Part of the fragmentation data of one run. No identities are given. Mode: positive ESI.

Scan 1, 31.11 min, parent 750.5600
<peaks>
279.1285 / 6%
452.1573 / 6%
506.3373 / 7%
529.3060 / 11%
562.2419 / 5%
613.3715 / 7%
614.2871 / 21%
615.2005 / 22%
616.5529 / 6%
619.3600 / 6%
662.2775 / 7%
663.2845 / 15%
664.2458 / 6%
665.2974 / 18%
666.1732 / 6%
676.5613 / 9%
687.3621 / 6%
690.3635 / 28%
691.3906 / 8%
692.2979 / 39%
704.6608 / 7%
705.6078 / 12%
714.4085 / 19%
715.6071 / 13%
716.4886 / 7%
732.4799 / 52%
733.5826 / 30%
750.5563 / 100%
</peaks>

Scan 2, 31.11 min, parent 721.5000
<peaks>
107.0976 / 22%
123.0418 / 87%
125.9336 / 24%
130.0928 / 26%
136.0122 / 20%
138.0935 / 24%
153.0526 / 26%
181.0829 / 53%
195.0983 / 40%
197.0793 / 45%
200.7972 / 24%
203.0192 / 22%
209.0767 / 30%
211.0949 / 38%
224.8966 / 23%
253.1410 / 25%
255.1202 / 59%
279.7976 / 24%
357.1458 / 72%
371.1600 / 100%
372.1641 / 54%
373.1716 / 24%
385.1858 / 31%
420.3680 / 26%
436.4982 / 25%
569.8507 / 24%
595.3333 / 57%
673.2930 / 31%
</peaks>

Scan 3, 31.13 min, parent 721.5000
<peaks>
343.1450 / 16%
345.2215 / 16%
371.2444 / 26%
373.0039 / 20%
441.3530 / 14%
515.3920 / 19%
531.3584 / 20%
547.4678 / 17%
575.4183 / 18%
584.9694 / 28%
586.0654 / 39%
591.2584 / 46%
595.3194 / 25%
605.4518 / 36%
607.2572 / 17%
633.5310 / 14%
636.3318 / 30%
637.1935 / 24%
639.1887 / 16%
647.4440 / 23%
661.4361 / 81%
663.4077 / 40%
675.6215 / 23%
686.7291 / 20%
702.6425 / 29%
703.6729 / 100%
704.6516 / 30%
711.9894 / 15%
</peaks>

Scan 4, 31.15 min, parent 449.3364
<peaks>
90.1189 / 32%
90.8911 / 29%
97.0647 / 44%
109.1003 / 62%
123.0417 / 51%
123.1162 / 56%
137.0959 / 48%
151.1475 / 43%
151.9100 / 35%
300.0979 / 31%
335.1912 / 38%
337.2388 / 37%
361.2966 / 57%
387.3250 / 40%
389.2304 / 100%
431.3134 / 71%
436.2403 / 29%
</peaks>

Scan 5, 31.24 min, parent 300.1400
<peaks>
95.0253 / 7%
113.9980 / 26%
123.1292 / 55%
137.0638 / 11%
139.1052 / 29%
152.0548 / 33%
158.8135 / 46%
180.0448 / 23%
212.1111 / 7%
240.1011 / 11%
241.1213 / 23%
244.9107 / 37%
257.0857 / 31%
265.1012 / 12%
268.1470 / 60%
282.0939 / 100%
283.1404 / 92%
</peaks>

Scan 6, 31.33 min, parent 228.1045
<peaks>
96.1122 / 4%
98.1215 / 7%
99.1168 / 5%
110.0924 / 4%
111.1083 / 11%
112.0572 / 13%
114.0455 / 4%
115.0509 / 4%
124.1020 / 7%
128.1389 / 6%
137.9281 / 6%
142.1003 / 9%
144.1022 / 6%
156.1424 / 8%
164.0699 / 7%
166.0895 / 4%
167.9950 / 64%
168.8872 / 33%
170.1078 / 51%
172.1838 / 4%
182.1896 / 30%
184.0868 / 6%
186.0317 / 18%
186.9220 / 31%
192.0264 / 45%
193.1725 / 32%
210.0742 / 100%
211.0832 / 50%
</peaks>

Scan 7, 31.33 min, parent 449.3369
<peaks>
95.0850 / 38%
97.1010 / 30%
123.0417 / 40%
123.1164 / 38%
181.0822 / 29%
249.1121 / 32%
270.1850 / 24%
277.1411 / 24%
280.9865 / 30%
335.1806 / 32%
335.2179 / 31%
337.2361 / 69%
347.2886 / 32%
361.3099 / 40%
368.7556 / 23%
387.3237 / 56%
389.1900 / 31%
389.2322 / 34%
394.3765 / 26%
397.9624 / 24%
431.3141 / 100%
</peaks>

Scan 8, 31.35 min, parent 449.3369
<peaks>
123.1533 / 5%
194.8940 / 5%
237.2690 / 5%
291.0307 / 5%
295.3390 / 4%
313.1780 / 5%
319.2921 / 5%
323.1561 / 5%
335.1931 / 8%
337.2227 / 7%
345.2329 / 8%
347.3098 / 8%
349.2209 / 7%
361.2407 / 25%
375.2363 / 11%
377.3660 / 7%
387.3161 / 9%
389.2344 / 53%
390.0633 / 6%
391.2752 / 25%
403.3885 / 8%
405.3249 / 8%
408.1802 / 5%
413.2560 / 11%
431.2834 / 100%
432.2451 / 20%
433.0944 / 6%
440.4995 / 22%
</peaks>

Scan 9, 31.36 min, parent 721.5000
<peaks>
123.0419 / 75%
132.8952 / 26%
137.0565 / 41%
139.0724 / 22%
181.0836 / 61%
195.0993 / 50%
197.0786 / 64%
208.1500 / 24%
211.0942 / 40%
237.1042 / 27%
255.1190 / 54%
296.9749 / 29%
357.1469 / 100%
371.1607 / 83%
372.1643 / 72%
385.1806 / 37%
469.1972 / 28%
532.9293 / 22%
595.3403 / 64%
605.3790 / 58%
606.1523 / 31%
610.7768 / 28%
692.8909 / 24%
</peaks>

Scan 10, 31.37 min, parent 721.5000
<peaks>
329.1693 / 12%
371.1134 / 12%
373.2780 / 11%
385.1357 / 13%
387.1940 / 12%
423.2181 / 12%
431.2981 / 14%
475.3444 / 13%
477.2947 / 20%
489.3776 / 15%
531.2830 / 30%
549.1475 / 11%
574.3635 / 13%
585.1183 / 19%
591.3343 / 27%
595.3549 / 34%
605.2935 / 13%
617.3271 / 13%
633.4158 / 13%
636.0845 / 31%
637.0854 / 13%
647.4373 / 29%
659.4832 / 11%
661.3184 / 100%
663.3452 / 31%
702.5447 / 22%
703.5739 / 68%
704.5517 / 25%
</peaks>

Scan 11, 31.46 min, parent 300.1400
<peaks>
73.1008 / 6%
82.9713 / 8%
101.0204 / 11%
109.1261 / 20%
114.0084 / 18%
152.9208 / 7%
165.1074 / 21%
168.1463 / 24%
171.1897 / 13%
195.0569 / 13%
198.0015 / 4%
215.1741 / 10%
216.1850 / 7%
223.2726 / 5%
224.2540 / 7%
228.1418 / 12%
241.1786 / 12%
245.2460 / 35%
256.2117 / 6%
258.2384 / 16%
268.1152 / 9%
270.0194 / 21%
282.1959 / 100%
283.1659 / 55%
289.9580 / 20%
</peaks>

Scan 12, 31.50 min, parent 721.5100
<peaks>
123.0415 / 71%
137.0567 / 43%
137.9826 / 15%
181.0833 / 29%
195.0981 / 56%
197.0784 / 67%
211.0919 / 23%
233.9610 / 19%
237.1090 / 24%
241.0709 / 17%
253.1416 / 25%
255.1195 / 55%
297.1230 / 21%
303.7770 / 18%
327.1724 / 24%
339.8485 / 21%
343.9301 / 21%
357.1481 / 60%
371.1613 / 100%
372.1697 / 48%
385.1796 / 28%
506.3035 / 20%
595.3270 / 24%
660.8511 / 21%
661.4366 / 42%
670.9066 / 19%
</peaks>

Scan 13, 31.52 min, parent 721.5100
<peaks>
385.3607 / 23%
387.1926 / 18%
443.3855 / 12%
465.2836 / 11%
517.4977 / 19%
531.3167 / 21%
533.5384 / 11%
549.1860 / 16%
561.4344 / 14%
585.2117 / 35%
586.1023 / 21%
589.4539 / 16%
591.3525 / 30%
595.3435 / 25%
607.5808 / 16%
634.6517 / 14%
636.1763 / 33%
636.9504 / 22%
639.3740 / 11%
647.4366 / 39%
660.8232 / 20%
661.5067 / 83%
663.4159 / 38%
664.5530 / 11%
675.4129 / 14%
694.7083 / 12%
703.4833 / 100%
704.5637 / 15%
</peaks>

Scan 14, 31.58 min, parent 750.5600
<peaks>
564.1104 / 5%
591.3539 / 5%
602.4460 / 5%
607.4808 / 6%
614.0679 / 11%
615.0344 / 9%
618.3546 / 4%
629.4393 / 5%
632.4172 / 9%
633.7665 / 4%
662.5475 / 6%
663.4189 / 11%
664.5880 / 5%
665.3115 / 19%
674.5662 / 9%
687.6887 / 11%
690.3700 / 23%
691.2203 / 16%
692.2557 / 22%
704.4726 / 7%
708.8980 / 5%
715.6136 / 9%
718.3538 / 6%
723.6599 / 5%
731.9435 / 15%
732.6271 / 30%
733.5776 / 20%
750.5557 / 100%
</peaks>

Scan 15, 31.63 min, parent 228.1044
<peaks>
97.1146 / 8%
98.0905 / 6%
99.0939 / 4%
124.1237 / 4%
125.1094 / 5%
128.8581 / 5%
133.9815 / 6%
138.1740 / 4%
144.0052 / 4%
147.9740 / 7%
149.1621 / 5%
152.1371 / 9%
158.0952 / 3%
164.9812 / 4%
168.0426 / 42%
169.1033 / 66%
169.9953 / 95%
176.9217 / 4%
182.1500 / 36%
186.1262 / 21%
187.0161 / 25%
192.1779 / 61%
193.2229 / 15%
200.1959 / 7%
210.1271 / 99%
211.1225 / 100%
219.1119 / 13%
224.2349 / 7%
</peaks>

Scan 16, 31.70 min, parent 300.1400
<peaks>
81.0417 / 12%
97.9623 / 4%
98.9861 / 6%
106.0899 / 22%
133.0041 / 33%
170.1017 / 9%
195.1257 / 14%
196.1901 / 12%
212.1735 / 5%
217.1932 / 9%
221.8526 / 10%
225.9608 / 24%
240.2246 / 39%
247.2503 / 14%
254.2581 / 12%
258.2978 / 28%
272.3049 / 5%
282.1548 / 100%
283.2166 / 54%
</peaks>

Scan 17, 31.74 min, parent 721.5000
<peaks>
110.9386 / 27%
123.0411 / 87%
131.0645 / 31%
137.0588 / 46%
181.0843 / 57%
193.2024 / 27%
195.0995 / 40%
197.0777 / 86%
211.0940 / 64%
235.1277 / 36%
253.1391 / 66%
255.1199 / 38%
270.7668 / 33%
274.3228 / 27%
276.2675 / 27%
357.1473 / 85%
361.3553 / 27%
371.1626 / 100%
372.1682 / 64%
385.1790 / 62%
485.1128 / 32%
505.4286 / 34%
511.3029 / 29%
576.7865 / 30%
595.3348 / 48%
605.3682 / 41%
661.4359 / 47%
674.3399 / 35%
</peaks>

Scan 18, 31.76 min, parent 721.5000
<peaks>
373.2388 / 16%
387.2762 / 30%
473.3522 / 18%
477.3108 / 19%
491.3405 / 12%
507.1329 / 21%
517.3413 / 13%
531.2612 / 13%
533.3960 / 20%
547.5416 / 12%
563.4845 / 13%
579.0853 / 13%
585.4576 / 14%
591.3806 / 29%
595.4266 / 34%
631.5006 / 15%
633.4039 / 25%
636.4449 / 26%
647.4789 / 24%
661.3610 / 86%
663.4543 / 46%
675.6432 / 13%
684.8830 / 14%
685.6914 / 19%
686.6945 / 18%
702.7787 / 44%
703.6268 / 100%
704.6996 / 23%
</peaks>

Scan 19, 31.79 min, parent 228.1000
<peaks>
83.1107 / 3%
99.0245 / 3%
100.0665 / 4%
112.0386 / 5%
114.1097 / 4%
126.0857 / 10%
129.0968 / 3%
129.9915 / 5%
134.0037 / 15%
142.1768 / 5%
151.0296 / 8%
152.1706 / 4%
165.9856 / 4%
167.8458 / 49%
170.1095 / 57%
182.0987 / 31%
185.1513 / 3%
186.1277 / 31%
186.9026 / 14%
192.0458 / 57%
193.1880 / 24%
196.2514 / 4%
200.1841 / 6%
201.0603 / 3%
210.1162 / 100%
211.1273 / 64%
211.7496 / 5%
225.0254 / 4%
</peaks>

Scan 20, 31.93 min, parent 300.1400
<peaks>
96.0840 / 14%
137.0637 / 40%
155.1652 / 16%
158.9357 / 11%
179.2140 / 7%
182.0190 / 16%
186.0178 / 5%
208.9221 / 8%
223.1735 / 3%
228.2788 / 17%
236.1827 / 3%
242.1306 / 35%
245.1497 / 4%
254.2637 / 4%
264.2389 / 9%
266.2775 / 6%
272.1875 / 15%
281.9539 / 74%
283.2238 / 72%
300.1403 / 100%
</peaks>

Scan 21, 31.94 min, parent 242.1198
<peaks>
73.0806 / 4%
98.0776 / 24%
99.0930 / 13%
105.0457 / 3%
113.1261 / 10%
123.1371 / 5%
124.8472 / 5%
128.0137 / 12%
135.0693 / 3%
137.1182 / 8%
144.0623 / 3%
154.1197 / 6%
168.1027 / 16%
169.1123 / 37%
182.0382 / 100%
183.0217 / 33%
184.1831 / 13%
184.9823 / 5%
186.1021 / 6%
196.1682 / 17%
198.0439 / 3%
199.1512 / 5%
200.0886 / 12%
208.2634 / 3%
210.2305 / 11%
223.1138 / 15%
224.1620 / 80%
225.1552 / 53%
</peaks>

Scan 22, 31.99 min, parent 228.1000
<peaks>
110.0614 / 12%
112.1238 / 5%
124.0509 / 7%
126.0899 / 5%
127.0254 / 8%
128.0745 / 5%
136.0336 / 5%
138.0185 / 4%
140.0005 / 23%
144.1437 / 4%
155.1936 / 6%
164.1412 / 8%
165.1576 / 5%
166.1001 / 6%
168.0471 / 32%
169.0945 / 25%
170.0070 / 49%
175.0364 / 3%
182.1219 / 20%
186.1503 / 20%
186.9835 / 19%
192.1714 / 51%
193.2480 / 46%
194.0891 / 7%
196.1073 / 6%
209.2173 / 5%
210.2138 / 100%
211.1194 / 61%
</peaks>

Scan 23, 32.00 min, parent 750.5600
<peaks>
135.8854 / 40%
154.8440 / 54%
211.8209 / 57%
343.3897 / 52%
371.1518 / 47%
377.8727 / 60%
382.1540 / 51%
397.4502 / 54%
432.9718 / 56%
440.9709 / 46%
449.6957 / 52%
469.8207 / 54%
526.6443 / 54%
569.2149 / 51%
703.9824 / 59%
704.4203 / 64%
750.5591 / 100%
</peaks>

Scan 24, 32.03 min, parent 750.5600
<peaks>
364.2592 / 11%
405.3199 / 13%
471.9546 / 12%
489.0929 / 15%
493.4285 / 13%
511.2131 / 11%
516.3000 / 11%
557.3462 / 11%
613.9593 / 32%
614.9710 / 22%
618.4489 / 21%
620.4655 / 21%
647.5574 / 21%
660.8032 / 19%
663.4890 / 30%
665.2087 / 93%
668.3237 / 14%
686.8406 / 15%
689.7308 / 28%
690.6198 / 51%
691.6935 / 40%
692.5295 / 45%
693.2686 / 25%
706.6624 / 16%
716.0529 / 14%
732.4509 / 100%
733.5386 / 76%
741.4548 / 14%
</peaks>

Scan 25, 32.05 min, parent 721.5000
<peaks>
122.0718 / 22%
123.0409 / 50%
123.1016 / 26%
137.0574 / 37%
181.0843 / 80%
195.0984 / 32%
197.0794 / 44%
211.0942 / 39%
239.1273 / 35%
253.1403 / 28%
255.1189 / 31%
269.1347 / 40%
309.1649 / 27%
311.1435 / 30%
324.0634 / 23%
327.1434 / 28%
357.1461 / 96%
371.1621 / 100%
372.1680 / 57%
441.2943 / 23%
447.0042 / 27%
477.2445 / 23%
595.3263 / 32%
603.3249 / 33%
605.3737 / 40%
610.5721 / 25%
661.4341 / 44%
717.2724 / 26%
</peaks>

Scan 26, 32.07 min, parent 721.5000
<peaks>
311.0588 / 10%
325.2092 / 11%
363.2027 / 11%
371.1317 / 19%
373.0952 / 18%
387.2108 / 14%
397.2139 / 13%
475.2678 / 11%
489.3754 / 15%
531.2532 / 36%
575.3732 / 13%
584.9412 / 26%
591.3445 / 22%
595.2869 / 30%
596.4866 / 11%
633.4121 / 17%
636.2496 / 22%
637.0262 / 27%
647.2849 / 25%
658.5302 / 11%
660.8027 / 19%
661.4489 / 81%
663.3008 / 36%
685.3693 / 12%
687.2692 / 15%
702.4646 / 10%
703.4337 / 100%
704.4112 / 22%
</peaks>

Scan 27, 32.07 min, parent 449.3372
<peaks>
95.8972 / 37%
107.0846 / 36%
109.1011 / 69%
123.0412 / 100%
123.0812 / 34%
123.1171 / 83%
137.0971 / 42%
139.1285 / 36%
158.9647 / 50%
166.1819 / 31%
179.1060 / 40%
197.0723 / 33%
203.1815 / 31%
253.8094 / 39%
262.7285 / 34%
335.1817 / 49%
337.2358 / 98%
347.2239 / 39%
347.2929 / 42%
361.2923 / 86%
375.3370 / 37%
389.1819 / 55%
389.2345 / 51%
389.2987 / 36%
391.2170 / 35%
431.3110 / 77%
</peaks>

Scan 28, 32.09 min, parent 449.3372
<peaks>
108.9612 / 4%
123.0546 / 7%
137.0546 / 5%
206.9850 / 5%
284.9808 / 5%
291.2042 / 4%
312.9877 / 7%
331.1341 / 5%
333.1452 / 4%
335.1403 / 7%
345.1225 / 6%
347.3506 / 8%
349.2491 / 12%
361.2647 / 17%
364.7235 / 9%
369.4245 / 4%
375.2105 / 6%
387.2267 / 5%
389.1340 / 49%
390.2446 / 8%
391.3068 / 17%
403.2592 / 9%
405.1703 / 7%
413.3113 / 11%
421.3217 / 5%
431.2295 / 100%
432.3144 / 19%
440.4851 / 13%
</peaks>

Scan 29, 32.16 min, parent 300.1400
<peaks>
96.9389 / 4%
108.9689 / 5%
140.8221 / 14%
143.0620 / 14%
154.0354 / 4%
164.8868 / 4%
170.1550 / 10%
200.1429 / 4%
226.0710 / 16%
227.1862 / 23%
239.3027 / 5%
240.1561 / 21%
241.1016 / 18%
242.9919 / 4%
244.1386 / 10%
245.0066 / 21%
247.0042 / 6%
256.0011 / 5%
265.2466 / 15%
271.9754 / 16%
282.1561 / 73%
283.1279 / 100%
</peaks>

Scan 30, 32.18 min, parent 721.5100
<peaks>
97.9951 / 18%
122.0119 / 17%
123.0413 / 52%
123.8399 / 18%
137.0564 / 28%
180.1048 / 17%
181.0848 / 32%
193.0830 / 27%
195.0988 / 50%
197.0783 / 53%
211.0953 / 27%
211.8079 / 20%
212.1285 / 19%
253.1450 / 21%
255.1217 / 30%
289.3080 / 21%
306.2678 / 18%
343.1267 / 20%
354.2972 / 24%
357.1470 / 76%
371.1623 / 100%
372.1661 / 24%
487.3597 / 17%
554.9797 / 19%
569.7311 / 19%
595.3373 / 29%
605.3704 / 28%
661.4268 / 26%
</peaks>

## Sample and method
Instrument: LTQ Velos ETD
Run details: run type: blank; method: lipidomics LC-MS/MS positive mode
Study: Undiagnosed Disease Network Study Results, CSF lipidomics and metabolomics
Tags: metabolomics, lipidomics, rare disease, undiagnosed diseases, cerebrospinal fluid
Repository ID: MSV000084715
